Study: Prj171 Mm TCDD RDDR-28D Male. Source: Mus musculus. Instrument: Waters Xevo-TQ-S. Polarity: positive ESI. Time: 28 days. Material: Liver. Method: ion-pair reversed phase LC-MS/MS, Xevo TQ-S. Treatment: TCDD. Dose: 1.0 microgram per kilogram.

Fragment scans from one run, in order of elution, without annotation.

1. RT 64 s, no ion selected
Mass intensity
150.1000 100
194.0000 38
156.1000 12

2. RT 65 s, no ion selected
Mass intensity
150.1000 100
194.0000 46

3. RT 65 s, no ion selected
Mass intensity
194.0000 100
150.1000 80
156.1000 15

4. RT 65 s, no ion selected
Mass intensity
150.1000 100
194.0000 45

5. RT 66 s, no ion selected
Mass intensity
150.1000 100
194.0000 47
208.0000 3

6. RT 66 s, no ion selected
Mass intensity
194.0000 100
150.1000 83
208.0000 5

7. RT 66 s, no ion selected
Mass intensity
150.1000 100
194.0000 91

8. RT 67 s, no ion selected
Mass intensity
194.0000 100
150.1000 83
208.0000 21
156.1000 10

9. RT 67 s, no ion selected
Mass intensity
194.0000 100
150.1000 58
208.0000 55
156.1000 16

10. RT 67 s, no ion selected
Mass intensity
194.0000 100
208.0000 52
150.1000 38
156.1000 6

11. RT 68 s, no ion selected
Mass intensity
194.0000 100
150.1000 62
208.0000 41
156.1000 8

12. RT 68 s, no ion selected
Mass intensity
150.1000 100
194.0000 76
208.0000 37
156.1000 6
